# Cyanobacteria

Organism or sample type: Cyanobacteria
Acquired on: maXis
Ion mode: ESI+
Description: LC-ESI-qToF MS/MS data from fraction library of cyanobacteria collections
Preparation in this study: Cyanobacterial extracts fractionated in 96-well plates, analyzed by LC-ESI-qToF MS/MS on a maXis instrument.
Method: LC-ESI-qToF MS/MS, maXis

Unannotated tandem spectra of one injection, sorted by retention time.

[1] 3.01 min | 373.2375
mz,intensity
371.1783,100
341.1686,82
337.1778,29
129.0668,28
355.1968,26
328.1578,25
234.1142,25
241.1223,25
340.1599,23
150.0252,22

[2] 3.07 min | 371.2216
mz,intensity
339.1547,100
340.1578,28
353.1721,27
341.1707,23
354.1761,13
369.1638,13
284.1382,10
313.1418,8
351.1682,8
355.1850,7

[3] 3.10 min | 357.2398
mz,intensity
355.1888,100
354.9246,33
339.8993,11
183.1001,8
201.1268,8
327.1569,8
339.1885,8
338.1889,7
145.0661,6
183.0302,6

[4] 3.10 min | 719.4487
mz,intensity
371.1834,100
339.1570,44
372.1872,24
373.1960,17
355.1844,17
353.1697,13
351.2136,13
340.1606,10
389.1944,9
374.2014,9

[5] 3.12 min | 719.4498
mz,intensity
371.1839,100
372.1857,31
339.1566,22
373.1958,15
340.1608,6
353.1701,4
341.1696,4
351.2136,4
355.1866,3
389.1917,3

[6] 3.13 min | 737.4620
mz,intensity
371.1826,100
389.1923,38
339.1556,37
372.1845,24
373.1950,15
387.1649,15
391.1986,9
340.1584,9
355.1288,8
390.1967,8

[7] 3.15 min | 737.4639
mz,intensity
371.1834,100
339.1564,51
389.1927,29
372.1870,21
373.1969,18
357.1683,12
340.1601,10
341.1712,9
387.1617,9
390.1951,7

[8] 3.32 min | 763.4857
mz,intensity
369.1656,100
417.2244,94
337.1395,66
370.1703,36
385.1976,27
418.2302,22
371.1826,22
419.2360,18
338.1421,16
339.1559,13

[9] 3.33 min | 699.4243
mz,intensity
369.1653,100
353.1705,60
337.1396,51
351.1552,49
355.1872,46
370.1711,27
338.1425,21
352.1617,21
349.1908,20
339.1522,17

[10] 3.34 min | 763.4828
mz,intensity
417.2243,100
369.1656,97
371.1805,52
337.1381,50
370.1680,35
385.1985,23
415.2095,23
338.1384,23
418.2328,22
339.1557,16

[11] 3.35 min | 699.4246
mz,intensity
353.1718,100
351.1547,87
369.1653,78
355.1846,34
352.1619,33
337.1404,33
371.1833,26
350.1981,21
354.1725,20
335.1866,19

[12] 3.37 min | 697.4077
mz,intensity
351.1563,100
349.1983,51
369.1681,38
353.1703,29
352.1588,24
337.1406,16
370.1700,14
282.1228,14
350.2003,13
347.1803,12
